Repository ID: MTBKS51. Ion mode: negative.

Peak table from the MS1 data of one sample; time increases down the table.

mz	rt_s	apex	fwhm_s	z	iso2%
126.935	710	5.1e0	4	-	-
172.872	711	1.5e1	8	-	-
103.922	711	1.2e1	10	-	-
135.905	712	5.5e0	6	-	-
154.945	713	6.2e0	5	-	-
265.152	713	3.0e1	12	-	-
101.939	713	2.2e1	23	-	-
128.933	713	1.1e1	12	-	-
119.001	714	8.1e0	4	-	-
178.981	714	1.1e1	13	-	-
145.928	714	1.1e1	4	-	-
102.955	715	2.8e1	4	-	-
476.202	715	7.1e0	4	-	-
175.872	716	7.1e0	5	-	-
199.854	716	1.8e1	4	-	-
216.856	716	1.6e1	3	-	-
113.931	717	9.1e0	3	-	-
206.975	717	2.2e1	5	-	-
217.865	718	1.3e1	6	-	-
540.340	719	1.5e1	6	-	-
187.858	719	1.0e1	5	-	-
206.980	720	1.8e1	6	-	-
200.870	720	1.6e1	4	-	-
127.933	720	9.1e0	5	-	-
791.473	721	1.2e1	7	-	-
134.995	721	9.3e0	3	-	-
144.925	721	3.8e1	4	-	-
114.937	722	2.1e1	12	-	-
112.987	722	1.3e1	9	-	-
146.939	722	2.0e1	7	-	-
145.933	722	2.0e1	3	-	-
216.861	722	1.8e1	5	-	-
187.865	722	1.1e1	4	-	-
125.932	723	3.8e1	22	-	-
144.929	723	4.2e1	3	-	-
162.934	723	5.1e0	4	-	-
199.856	724	1.9e1	7	-	-
112.993	725	6.1e0	4	-	-
272.799	726	1.7e1	7	-	-
126.932	727	9.1e0	6	-	-
173.874	727	1.6e1	7	-	-
178.991	727	9.7e0	3	-	-
113.931	727	8.1e0	6	-	-
127.935	728	8.7e0	4	-	-
125.879	728	6.1e0	6	-	-
145.931	728	1.8e1	6	-	-
118.993	728	7.1e0	5	-	-
200.860	729	1.4e1	5	-	-
162.986	729	1.7e1	4	-	-
217.867	729	9.7e0	6	-	-
486.300	729	8.1e0	3	-	-
129.930	729	6.1e0	6	-	-
137.012	730	3.4e1	57	-	-
102.949	730	2.6e1	11	-	-
706.456	730	1.4e1	6	-	-
101.935	730	1.4e1	4	-	-
705.462	730	2.2e1	5	-	-
200.864	730	1.4e1	7	-	-
187.854	730	1.0e1	8	-	-
216.864	731	1.5e1	4	-	-
820.454	731	3.5e1	5	-	-
476.206	731	6.1e0	4	-	-
114.939	732	2.3e1	11	-	-
272.802	732	1.4e1	5	-	-
134.898	733	2.4e1	24	-	-
174.870	733	1.9e1	11	-	-
178.983	733	1.2e1	6	-	-
262.866	733	7.1e0	4	-	-
829.502	733	6.1e0	3	-	-
705.449	733	2.2e1	19	-	-
176.861	734	9.1e0	9	-	-
485.289	734	2.4e1	8	-	-
112.990	734	1.0e1	7	-	-
101.940	735	1.5e1	3	-	-
821.459	735	1.3e1	5	-	-
134.992	735	9.3e0	7	-	-
113.926	735	6.1e0	4	-	-
145.933	736	1.6e1	5	-	-
445.241	737	4.3e1	7	-	-
146.944	737	1.6e1	5	-	-
198.868	737	8.1e0	7	-	-
101.936	738	1.5e1	5	-	-
839.486	738	6.1e0	4	-	-
277.218	738	6.1e0	5	-	-
706.451	739	1.8e1	10	-	-
190.929	739	1.1e1	9	-	-
178.984	739	7.1e0	6	-	-
134.991	740	1.2e1	4	-	-
125.881	740	8.1e0	5	-	-
445.246	740	4.3e1	5	-	-
311.174	740	2.7e1	17	-	-
773.470	740	1.2e1	5	-	-
102.950	741	2.7e1	13	-	-
127.931	741	6.8e0	5	-	-
173.935	741	6.1e0	5	-	-
820.456	742	5.0e1	3	-	-
144.928	742	4.0e1	22	-	-
118.930	742	1.8e1	7	-	-
486.304	742	9.6e0	4	-	-
136.897	743	1.0e1	3	-	-
135.905	743	7.1e0	3	-	-
206.976	743	2.0e1	12	-	-
118.998	743	9.2e0	15	-	-
104.933	743	6.1e0	5	-	-
114.939	744	2.4e1	12	-	-
101.934	744	2.0e1	3	-	-
113.928	744	9.4e0	3	-	-
485.290	744	3.2e1	7	-	-
297.241	744	9.1e0	4	-	-
103.921	745	9.1e0	4	-	-
199.852	746	2.7e1	3	-	-
101.937	746	2.0e1	6	-	-
114.934	746	2.0e1	4	-	-
197.866	746	1.0e1	3	-	-
172.870	747	1.7e1	7	-	-
200.866	748	1.3e1	6	-	-
183.867	748	7.1e0	7	-	-
706.467	748	1.3e1	3	-	-
171.875	748	6.1e0	5	-	-
311.177	749	4.1e1	9	-	-
174.873	749	1.7e1	5	-	-
136.892	750	1.0e1	7	-	-
312.180	751	9.1e0	5	-	-
176.859	751	8.1e0	6	-	-
486.298	751	1.2e1	7	-	-
134.991	751	1.1e1	17	-	-
200.861	752	1.3e1	6	-	-
126.934	752	7.1e0	3	-	-
199.856	753	2.4e1	5	-	-
172.868	753	1.1e1	3	-	-
128.934	755	6.1e0	5	-	-
418.976	755	5.1e0	4	-	-
445.239	756	5.8e1	13	-	-
273.802	757	7.1e0	6	-	-
171.887	757	6.1e0	8	-	-
446.237	757	1.5e1	6	-	-
118.929	757	1.4e1	15	-	-
199.857	758	3.1e1	4	-	-
485.294	758	2.6e1	4	-	-
272.797	758	1.6e1	11	-	-
143.991	758	6.1e0	9	-	-
807.460	758	7.1e0	4	-	-
445.245	759	6.8e1	5	-	-
125.933	759	3.7e1	25	-	-
145.932	759	1.9e1	4	-	-
162.986	759	1.4e1	3	-	-
114.937	760	2.8e1	12	-	-
593.176	760	7.1e0	4	-	-
173.874	760	1.7e1	8	-	-
101.939	760	1.7e1	6	-	-
173.934	761	7.7e0	10	-	-
123.911	761	6.1e0	4	-	-
134.899	761	2.4e1	9	-	-
190.931	761	8.1e0	13	-	-
200.858	762	1.9e1	3	-	-
118.994	762	8.1e0	4	-	-
144.925	763	3.5e1	18	-	-
457.801	763	5.1e0	5	-	-
311.175	763	3.9e1	5	-	-
146.941	763	1.3e1	6	-	-
486.284	764	1.4e1	7	-	-
127.942	764	1.0e1	4	-	-
109.939	764	7.1e0	3	-	-
102.949	765	2.7e1	3	-	-
216.858	765	1.4e1	3	-	-
103.923	765	7.1e0	3	-	-
188.858	765	6.1e0	4	-	-
101.932	766	1.5e1	4	-	-
250.150	766	8.1e0	6	-	-
485.286	767	4.3e1	4	-	-
102.954	767	2.3e1	10	-	-
125.934	767	3.1e1	7	-	-
144.928	768	3.6e1	11	-	-
272.794	768	1.4e1	6	-	-
633.359	768	6.1e0	4	-	-
174.869	769	2.1e1	7	-	-
137.011	769	3.8e1	15	-	-
136.897	769	9.1e0	6	-	-
173.873	770	8.1e0	3	-	-
485.294	770	5.2e1	3	-	-
128.935	770	9.1e0	8	-	-
126.935	770	7.0e0	5	-	-
486.282	771	2.2e1	3	-	-
481.265	771	1.9e1	6	-	-
707.460	771	1.1e1	6	-	-
134.899	771	2.3e1	5	-	-
103.924	771	9.1e0	8	-	-
199.856	772	3.4e1	5	-	-
216.858	772	1.3e1	5	-	-
173.932	773	8.1e0	5	-	-
145.931	774	1.2e1	4	-	-
118.934	775	1.2e1	3	-	-
118.997	775	9.1e0	15	-	-
198.869	775	7.1e0	4	-	-
378.777	775	6.1e0	3	-	-
114.939	775	2.1e1	2	-	-
112.987	775	1.2e1	4	-	-
183.016	775	1.0e1	10	-	-
101.933	776	1.6e1	5	-	-
272.793	776	1.3e1	4	-	-
